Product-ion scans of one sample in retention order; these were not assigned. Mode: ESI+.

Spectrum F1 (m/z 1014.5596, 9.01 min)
strong (>30%): 146.982 751.526 810.598 811.604
medium (5-30%): 184.073 605.501 605.547 627.531 628.539 752.524 753.515 784.581 811.490 812.604 878.553 878.588
weak (<5%): 164.966 606.510 606.565 749.493 754.514 810.383 813.625

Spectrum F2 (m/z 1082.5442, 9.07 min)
strong (>30%): 810.599 811.615
medium (5-30%): 146.985 627.531 628.516 751.457 751.542 752.524 810.506 810.706 811.579 812.601
weak (<5%): 578.505 602.518 725.511 725.540 726.519 754.520 784.599 797.555 807.650 810.422 811.434 813.612 878.584 879.546

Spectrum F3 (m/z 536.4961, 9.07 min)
strong (>30%): 262.252 264.263
medium (5-30%): 236.235 250.249 252.269 262.195 263.255 265.263 280.257 282.269 282.284 536.494
weak (<5%): 224.227 234.206 311.257 354.821 533.478 534.417

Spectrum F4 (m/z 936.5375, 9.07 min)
strong (>30%): 146.983 627.526 751.530 810.595 811.602
medium (5-30%): 97.101 267.271 467.237 526.337 579.516 592.520 604.508 604.768 605.551 606.537 613.523 614.517 627.464 628.523 723.521 725.503 737.503 752.521 753.523 784.456 784.503 784.551 784.589 796.581 810.419 810.512 811.476 811.537 812.600 868.561 878.602

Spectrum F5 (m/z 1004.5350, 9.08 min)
strong (>30%): 146.982 810.600 811.580
medium (5-30%): 164.993 184.073 601.510 605.549 606.538 627.523 628.529 651.554 725.507 725.563 726.491 751.500 751.528 752.540 753.531 784.554 796.542 796.580 797.573 798.573 809.581 809.620 810.436 812.584 812.618 868.542 879.651
weak (<5%): 526.330 629.538 726.529 834.585 869.521

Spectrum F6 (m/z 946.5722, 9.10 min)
strong (>30%): 146.981 627.527 751.523 810.599 811.599
medium (5-30%): 164.989 605.546 606.536 628.540 629.525 752.524 753.535 812.612
weak (<5%): 146.953 184.077 628.430 808.562 808.608 811.392

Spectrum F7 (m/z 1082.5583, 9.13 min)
strong (>30%): 146.980 810.601 811.591
medium (5-30%): 184.071 558.510 602.516 605.538 627.445 627.491 627.527 628.517 751.530 752.517 784.577 785.588 811.329 811.459 812.305 812.558 812.609 813.625 878.549 879.599 880.612

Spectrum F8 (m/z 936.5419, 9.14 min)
strong (>30%): 146.980 627.531 751.522 810.594 811.576
medium (5-30%): 164.992 184.071 226.924 267.267 304.989 305.962 467.199 499.300 500.328 546.478 576.463 605.547 627.393 628.514 629.509 725.505 738.519 752.432 752.524 753.519 784.613 785.605 786.580 796.521 796.564 798.586 810.440 811.461 812.552 812.614 868.578

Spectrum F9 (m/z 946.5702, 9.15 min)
strong (>30%): 146.982 627.532 751.535 810.600 811.604
medium (5-30%): 605.554 606.555 628.537 752.514 753.530 811.515 812.614
weak (<5%): 146.946 164.981 226.952 526.324 607.524 752.415 809.581 812.520

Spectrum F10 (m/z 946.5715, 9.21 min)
strong (>30%): 146.981 627.527 751.531 810.598 811.593
medium (5-30%): 164.992 605.543 606.547 627.423 628.532 629.538 752.446 752.532 812.617
weak (<5%): 157.073 188.001 220.962 226.953 267.273 452.154 504.340 627.351 628.467 753.518 754.507 754.546 766.583 782.573 784.586 811.431 812.516 813.591 823.592 834.611 879.600

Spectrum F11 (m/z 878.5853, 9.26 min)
strong (>30%): 146.980 627.530 751.522 810.600 811.603
medium (5-30%): 467.265 605.549 606.558 628.540 629.544 752.526 753.533 812.603
weak (<5%): 147.986 164.988 232.138 526.326 605.464 606.487 628.462 752.399 753.496 810.337 810.413 846.650

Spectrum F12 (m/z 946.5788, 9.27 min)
strong (>30%): 146.981 627.533 751.503 810.599 811.598
medium (5-30%): 184.066 226.956 605.558 606.529 628.527 629.500 751.419 752.529 808.585 810.494 811.466 812.586
weak (<5%): 95.090 148.979 164.999 165.054 242.115 528.335 605.425 629.535 723.504 751.331 752.361 753.513 757.583 784.571 785.573 810.693 811.375 812.483 812.514

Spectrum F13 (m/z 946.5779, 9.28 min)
strong (>30%): 146.981 627.532 810.599 811.592
medium (5-30%): 605.535 606.556 628.534 751.406 751.529 752.519 753.525 810.405 810.470 812.601
weak (<5%): 164.982 184.082 607.551 627.415 629.546 726.514 751.351 752.439 753.465 785.566 796.569 808.582 812.546

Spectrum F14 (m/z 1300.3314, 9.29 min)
strong (>30%): 810.595 811.604 1300.329
medium (5-30%): 239.084 285.013 299.062 300.057 305.990 355.026 355.058 356.037 356.073 357.065 358.055 358.075 359.021 360.027 361.018 371.077 372.083 374.114 429.089 430.082 431.063 431.093 445.078 445.128 447.108 503.085 725.537 751.526 752.512 782.560 784.515 784.559 812.607

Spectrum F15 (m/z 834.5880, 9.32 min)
strong (>30%): 146.980 651.535
medium (5-30%): 135.004 164.993 184.073 226.956 239.096 299.062 355.075 356.062 374.044 429.093 627.531 628.530 629.534 631.562 649.458 649.515 650.515 651.477 652.487 652.544 653.542 773.498 774.577 775.522 776.535 776.591 777.551 832.579
weak (<5%): 167.034 167.056 184.049 301.050 630.551 774.529

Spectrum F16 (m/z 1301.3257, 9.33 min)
strong (>30%): 810.586 810.608 811.593 1299.328 1301.339
medium (5-30%): 239.089 295.102 297.077 299.061 355.064 356.071 357.057 360.034 361.030 371.099 372.110 373.095 429.076 430.050 431.096 432.084 597.168 726.563 751.462 751.549 752.506 784.585 785.574 785.613 797.588 810.507 811.437 812.604 822.639
weak (<5%): 430.107 844.550

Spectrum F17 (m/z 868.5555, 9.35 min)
strong (>30%): 146.981 627.531 751.525 752.523 810.599 811.602
medium (5-30%): 164.989 200.955 324.143 467.223 480.946 605.544 606.561 613.508 627.448 628.543 629.542 738.511 743.450 751.378 752.452 753.510 796.576 797.592 798.637 810.448 812.613 868.566
weak (<5%): 226.939 243.071 396.130 525.796 526.355 619.484 628.461 784.597

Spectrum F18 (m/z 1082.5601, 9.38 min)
strong (>30%): 751.523 810.597 811.616
medium (5-30%): 146.983 216.915 310.992 344.865 560.494 561.515 605.518 627.536 628.527 752.521 753.528 754.543 784.522 784.575 811.569 812.597 813.607 878.592 879.564
weak (<5%): 670.217 752.450 812.509 1079.268

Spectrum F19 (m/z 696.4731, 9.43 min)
strong (>30%): 560.499 561.503
medium (5-30%): 562.514
weak (<5%): 560.384

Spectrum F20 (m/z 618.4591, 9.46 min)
strong (>30%): 477.997 540.008 560.499 561.506
medium (5-30%): 100.003 164.928 218.915 289.932 348.223 393.969 456.002 475.997 539.950 558.018 560.450 561.416 561.467 562.517 615.517 616.436 616.560

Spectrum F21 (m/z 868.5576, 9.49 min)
strong (>30%): 146.981 627.532 751.515 810.598 811.599
medium (5-30%): 164.992 184.067 243.065 469.269 526.331 605.536 606.557 613.525 627.428 628.545 629.514 751.404 752.521 796.591 797.584 810.303 812.602 868.568
weak (<5%): 184.048 216.922 310.923 343.148 396.950 504.362 614.502 615.458 628.474 737.510 743.391 811.472 813.510

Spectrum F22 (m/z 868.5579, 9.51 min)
strong (>30%): 146.984 627.532 751.527 810.598 811.612
medium (5-30%): 147.982 149.114 184.076 247.250 467.272 526.290 526.319 560.472 569.389 605.556 606.546 614.496 627.490 628.524 629.547 725.508 738.515 751.383 752.478 752.522 753.496 753.544 785.590 797.546 802.544 803.468 808.587 810.449 812.534 812.611 866.577

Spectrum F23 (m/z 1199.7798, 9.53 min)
strong (>30%): 1199.782
medium (5-30%): 810.603
weak (<5%): 206.103 627.540 732.415 751.549 786.374 811.618 897.599 922.528 1197.705 1197.769

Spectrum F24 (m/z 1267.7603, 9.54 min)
strong (>30%): 1199.779 1200.768
medium (5-30%): 239.097 751.518 810.476 810.594 811.545 811.613 1199.550 1199.612 1200.546 1200.644 1201.796 1202.787 1267.760

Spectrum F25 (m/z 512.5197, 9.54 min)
strong (>30%): 512.517
medium (5-30%): 142.935 256.265 510.496
weak (<5%): 102.086 354.117 377.111 509.379

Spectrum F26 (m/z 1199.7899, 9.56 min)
strong (>30%): 810.603 1199.790
medium (5-30%): 146.984 184.071 198.083 627.514 628.526 726.572 751.426 751.487 751.528 784.588 796.573 811.541 811.609 812.589 834.582 878.574 1197.777
weak (<5%): 685.581 785.495 785.618 926.453

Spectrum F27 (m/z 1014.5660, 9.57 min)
strong (>30%): 146.981 810.603 811.605
medium (5-30%): 158.966 226.954 605.555 627.537 628.532 751.534 752.470 752.518 753.586 756.559 810.405 812.583 878.591 879.585
weak (<5%): 161.019 184.071 214.133 267.151 467.249 601.530 606.538 627.459 740.524 753.493 753.526 808.586 810.355 812.484 812.530 813.595 813.630 821.672

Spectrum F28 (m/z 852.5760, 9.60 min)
strong (>30%): 146.983 725.497 784.586
medium (5-30%): 147.991 165.002 216.920 226.949 239.205 441.237 562.515 579.539 580.535 599.490 600.501 601.534 602.513 603.517 613.535 723.435 723.512 724.485 725.433 726.486 726.526 782.491 782.566 783.486 783.585 784.448 784.503 785.481 785.598 786.161 786.588 796.567 849.645

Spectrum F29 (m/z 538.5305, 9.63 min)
strong (>30%): 538.535
medium (5-30%): 200.953 256.265 264.265 265.269 266.270 284.295 285.297 522.528
weak (<5%): 200.855 206.893 236.235 240.274 252.265 254.290 267.273 282.262 282.280 301.205 504.522 536.529

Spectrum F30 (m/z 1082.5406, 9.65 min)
strong (>30%): 810.593 811.592
medium (5-30%): 146.981 226.947 605.537 627.489 751.522 752.521 753.499 784.578 810.434 810.484 811.482 812.609 878.591
weak (<5%): 184.067 226.919 404.918 430.918 499.178 574.516 606.550 628.470 628.514 720.729 752.463 762.601 796.593 808.601 809.558 810.266 810.386 811.399 878.534 879.582 946.562

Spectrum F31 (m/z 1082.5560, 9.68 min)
strong (>30%): 810.600 811.608
medium (5-30%): 146.981 226.949 362.934 574.506 627.521 628.529 751.476 751.531 752.519 784.581 810.443 811.496 812.593 878.601 879.577
weak (<5%): 294.930 544.486 605.540 725.378 725.513 725.547 751.386 752.350 753.597 784.471 785.627 796.584 797.491 808.564 809.677 812.497

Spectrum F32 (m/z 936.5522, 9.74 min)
strong (>30%): 146.981 751.520 810.597 811.621
medium (5-30%): 97.105 206.008 216.920 226.954 270.982 367.269 396.922 410.851 474.474 579.551 605.450 605.547 607.536 627.496 627.539 628.536 629.497 629.534 751.340 751.405 752.450 752.521 784.598 785.594 796.581 797.587 802.559 810.207 811.405 811.467 812.537 812.599

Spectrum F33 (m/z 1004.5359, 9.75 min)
strong (>30%): 751.531 810.600 811.607
medium (5-30%): 146.983 158.970 166.008 175.023 184.079 200.954 226.950 530.865 605.549 627.391 627.431 627.533 628.492 693.452 725.530 752.495 753.557 754.542 756.572 784.600 790.403 796.511 796.578 797.577 806.559 808.601 809.622 810.458 812.515 812.602 832.586 836.621 879.586

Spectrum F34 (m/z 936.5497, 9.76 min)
strong (>30%): 146.980 751.546 752.533 810.602 811.614
medium (5-30%): 146.951 147.977 158.962 216.927 226.952 336.902 356.925 542.486 605.551 613.521 614.526 627.442 627.538 628.542 667.418 738.535 751.444 752.475 753.539 753.577 784.593 785.594 796.519 796.573 797.606 810.473 811.495 812.617 868.549 870.575 934.234

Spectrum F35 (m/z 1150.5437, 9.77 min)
strong (>30%): 810.600 811.606
medium (5-30%): 146.979 184.067 216.931 226.951 386.881 467.221 605.547 627.393 627.506 627.539 628.529 725.509 751.518 752.538 753.526 754.402 782.421 782.593 783.578 784.584 785.600 810.507 811.482 812.584 812.613 813.629 878.570 879.622
weak (<5%): 464.896 525.276 600.551 695.436 756.524 784.457

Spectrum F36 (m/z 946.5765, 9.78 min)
strong (>30%): 146.980 810.604 811.599
medium (5-30%): 216.928 226.952 605.554 627.532 628.539 629.508 751.426 751.524 752.525 810.441 811.500 812.601
weak (<5%): 216.894 404.923 606.548 753.527 812.519

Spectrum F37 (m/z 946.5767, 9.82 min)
strong (>30%): 146.982 627.525 751.525 752.538 810.602 811.604
medium (5-30%): 164.991 226.954 605.556 606.548 628.534 629.541 810.466 811.485 812.602 878.582
weak (<5%): 158.965 164.922 270.982 274.864 342.876 526.318 607.511 751.367 753.524 784.558 785.598 809.592 810.415 813.620

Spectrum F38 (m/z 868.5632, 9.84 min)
strong (>30%): 146.983 627.533 751.528 810.607 811.603
medium (5-30%): 135.005 146.939 147.982 158.962 164.984 216.891 226.958 467.250 559.529 605.538 606.509 606.565 607.556 619.479 628.487 628.532 738.520 739.425 752.451 752.535 753.522 796.570 802.548 811.524 812.540 812.603 866.577 866.662 868.568
weak (<5%): 246.007 601.498

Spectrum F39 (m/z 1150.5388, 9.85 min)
strong (>30%): 810.604 811.601
medium (5-30%): 146.974 184.074 226.950 627.531 628.552 751.534 752.554 782.575 784.601 785.585 811.498 812.554 812.597 813.608 878.594 879.575 879.616 880.546 880.601
weak (<5%): 96.046 362.935 480.160 559.528 588.533 687.464 811.388 878.499

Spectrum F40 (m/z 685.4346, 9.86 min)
strong (>30%): 685.436
weak (<5%): 216.922

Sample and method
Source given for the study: animalia
MS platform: maXis
Preparation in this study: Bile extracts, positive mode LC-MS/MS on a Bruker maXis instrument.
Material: bile
Method: positive mode LC-MS/MS, maXis
Title: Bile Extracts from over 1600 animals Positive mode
